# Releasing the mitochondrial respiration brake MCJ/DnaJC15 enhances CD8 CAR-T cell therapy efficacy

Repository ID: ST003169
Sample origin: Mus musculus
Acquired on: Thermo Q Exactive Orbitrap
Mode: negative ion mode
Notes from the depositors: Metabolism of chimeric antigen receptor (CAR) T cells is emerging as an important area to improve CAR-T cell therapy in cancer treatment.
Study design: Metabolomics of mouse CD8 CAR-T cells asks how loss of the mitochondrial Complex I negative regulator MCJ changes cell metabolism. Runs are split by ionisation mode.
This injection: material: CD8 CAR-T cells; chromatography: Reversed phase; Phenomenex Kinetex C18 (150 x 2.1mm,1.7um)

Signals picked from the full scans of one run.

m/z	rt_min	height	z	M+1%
860.493	2.30	9.9e4	-	-
365.257	2.30	8.7e4	-	-
95.728	2.30	8.6e4	-	-
314.082	2.31	2.9e5	-	-
234.976	2.31	1.4e5	-	-
141.019	2.31	1.4e5	-	-
81.020	2.31	1.3e5	-	-
431.338	2.31	1.3e5	-	-
221.155	2.31	1.3e5	-	-
742.539	2.31	1.2e5	-	-
759.545	2.31	1.2e5	-	-
438.253	2.31	1.1e5	-	-
598.370	2.31	1.1e5	-	-
306.179	2.31	1.0e5	-	-
424.273	2.31	9.2e4	-	-
654.377	2.31	7.1e4	-	-
527.450	2.31	1.4e5	-	-
445.353	2.31	1.3e5	-	-
899.565	2.31	1.3e5	-	-
836.538	2.32	3.3e5	-	-
917.540	2.32	2.3e5	-	-
225.025	2.32	1.5e5	-	-
357.247	2.32	1.3e5	-	-
802.488	2.32	1.3e5	-	-
330.292	2.32	1.1e5	-	-
341.196	2.32	1.1e5	-	-
91.004	2.32	1.0e5	-	-
823.179	2.32	7.9e4	-	-
532.299	2.32	7.5e4	-	-
864.569	2.32	4.7e5	-	-
461.276	2.32	2.6e5	-	-
444.245	2.32	1.7e5	-	-
93.824	2.32	1.5e5	-	-
212.999	2.32	1.3e5	-	-
241.108	2.32	1.1e5	-	-
297.047	2.33	5.1e5	-	-
319.228	2.33	3.9e5	-	-
412.173	2.33	2.2e5	-	-
475.291	2.33	1.5e5	-	-
377.273	2.33	1.1e5	-	-
884.493	2.33	7.8e4	-	-
241.217	2.33	7.2e4	-	-
749.166	2.33	2.8e5	-	-
225.062	2.33	2.1e5	-	-
278.188	2.33	1.6e5	-	-
327.180	2.33	1.2e5	-	-
299.044	2.33	1.2e5	-	-
806.534	2.33	1.2e5	-	-
600.367	2.33	1.1e5	-	-
197.155	2.33	4.4e5	-	-
627.575	2.33	1.5e5	-	-
734.174	2.33	1.4e5	-	-
742.539	2.33	1.1e5	-	-
725.531	2.33	1.1e5	-	-
524.279	2.33	9.5e4	-	-
804.576	2.33	9.5e4	-	-
241.056	2.34	3.8e5	-	-
388.097	2.34	2.0e5	-	-
315.082	2.34	1.3e5	-	-
143.071	2.34	1.2e5	-	-
79.906	2.34	1.1e5	-	-
946.529	2.34	1.0e5	-	-
404.292	2.34	1.0e5	-	-
916.591	2.34	9.5e4	-	-
80.128	2.34	6.9e4	-	-
748.166	2.34	6.2e5	-	-
375.309	2.34	3.0e5	-	-
240.063	2.34	2.8e5	-	-
614.358	2.34	2.2e5	-	-
491.359	2.34	1.8e5	-	-
150.009	2.34	1.6e5	-	-
725.143	2.34	1.4e5	-	-
93.824	2.34	1.3e5	-	-
561.438	2.34	1.2e5	-	-
355.285	2.34	1.2e5	-	-
743.194	2.34	1.0e5	-	-
309.280	2.34	9.4e4	-	-
199.098	2.34	8.6e4	-	-
421.299	2.34	8.5e4	-	-
217.108	2.34	6.8e4	-	-
233.155	2.35	3.6e5	-	-
341.270	2.35	3.1e5	-	-
849.550	2.35	1.0e5	-	-
403.138	2.35	1.0e5	-	-
491.191	2.35	1.0e5	-	-
307.200	2.35	9.6e4	-	-
515.450	2.35	3.6e5	1	39
755.194	2.35	2.7e5	1	56
186.158	2.35	1.7e5	-	-
843.518	2.35	1.6e5	-	-
447.297	2.35	1.3e5	-	-
766.539	2.35	1.1e5	-	-
912.500	2.35	9.5e4	-	-
793.503	2.36	5.2e5	-	-
751.549	2.36	1.2e5	-	-
161.046	2.36	9.5e4	-	-
442.266	2.36	7.3e4	-	-
724.144	2.36	3.4e5	-	-
293.180	2.36	2.9e5	-	-
342.173	2.36	2.5e5	-	-
298.047	2.36	1.6e5	-	-
677.448	2.36	1.5e5	-	-
750.165	2.36	1.4e5	-	-
66.010	2.36	1.1e5	-	-
423.074	2.37	1.9e5	-	-
223.098	2.37	1.4e5	-	-
627.539	2.37	1.3e5	-	-
179.035	2.37	1.2e5	-	-
316.075	2.37	1.2e5	-	-
368.219	2.37	1.1e5	-	-
702.542	2.37	1.1e5	-	-
481.303	2.37	8.4e4	-	-
700.528	2.37	8.2e4	-	-
531.305	2.37	8.1e4	-	-
375.307	2.37	2.3e5	-	-
356.088	2.37	1.1e5	-	-
299.150	2.37	1.0e5	-	-
168.989	2.37	1.0e5	-	-
407.221	2.37	8.8e4	-	-
371.244	2.37	2.5e5	-	-
227.202	2.37	1.5e5	-	-
527.103	2.37	1.4e5	-	-
111.009	2.37	1.2e5	-	-
487.268	2.37	1.1e5	-	-
600.367	2.37	9.2e4	-	-
654.378	2.37	7.1e4	-	-
298.156	2.38	2.1e5	-	-
344.175	2.38	2.0e5	-	-
173.118	2.38	1.1e5	-	-
323.296	2.38	1.0e5	-	-
701.540	2.38	1.9e5	-	-
425.071	2.38	9.4e4	-	-
389.322	2.39	3.3e5	-	-
375.309	2.39	2.9e5	-	-
794.506	2.39	2.8e5	-	-
285.244	2.39	2.3e5	-	-
97.328	2.39	1.9e5	-	-
525.201	2.39	1.4e5	-	-
269.070	2.39	1.3e5	-	-
431.105	2.39	1.2e5	-	-
357.086	2.39	1.1e5	-	-
530.469	2.39	1.1e5	-	-
886.509	2.39	1.1e5	-	-
391.066	2.39	1.1e5	-	-
381.260	2.39	1.0e5	-	-
429.214	2.39	9.4e4	-	-
396.216	2.39	9.1e4	-	-
777.547	2.39	8.6e4	-	-
311.163	2.39	6.6e4	-	-
392.309	2.39	4.7e5	-	-
305.176	2.39	4.6e5	-	-
788.523	2.39	2.5e5	-	-
241.072	2.39	2.4e5	-	-
360.239	2.39	1.6e5	-	-
93.824	2.39	1.3e5	-	-
563.248	2.39	1.3e5	-	-
812.508	2.39	1.1e5	-	-
153.092	2.39	1.0e5	-	-
252.099	2.39	9.9e4	-	-
793.538	2.39	7.6e4	-	-
587.354	2.39	6.3e4	-	-
445.239	2.40	3.7e5	-	-
345.168	2.40	1.3e5	-	-
699.517	2.40	9.7e4	-	-
342.178	2.40	4.4e5	-	-
326.188	2.40	4.2e5	-	-
348.203	2.40	1.9e5	-	-
845.501	2.40	1.1e5	-	-
869.502	2.40	1.0e5	-	-
355.285	2.40	9.4e4	-	-
455.268	2.40	9.3e4	-	-
412.172	2.41	1.4e5	-	-
395.353	2.41	1.1e5	-	-
211.170	2.41	1.1e5	-	-
207.105	2.41	9.7e4	-	-
377.273	2.41	8.2e4	-	-
687.141	2.41	1.5e5	-	-
147.959	2.41	1.2e5	-	-
185.118	2.41	9.5e4	-	-
404.292	2.41	8.0e4	-	-
367.285	2.42	1.4e5	-	-
399.252	2.42	1.1e5	-	-
137.024	2.42	1.0e5	-	-
596.348	2.42	8.0e4	-	-
267.144	2.42	7.4e4	-	-
524.278	2.42	7.1e4	-	-
250.145	2.42	3.6e5	-	-
819.518	2.42	2.2e5	-	-
311.259	2.42	1.9e5	-	-
266.151	2.42	1.9e5	-	-
205.160	2.42	1.9e5	-	-
97.328	2.42	1.7e5	-	-
617.483	2.42	9.1e4	-	-
155.035	2.42	8.1e4	-	-
616.362	2.42	7.9e4	-	-
455.276	2.42	7.1e4	-	-
551.363	2.42	6.7e4	-	-
385.260	2.42	4.0e5	1	26
715.555	2.42	1.4e5	-	-
827.491	2.42	1.1e5	-	-
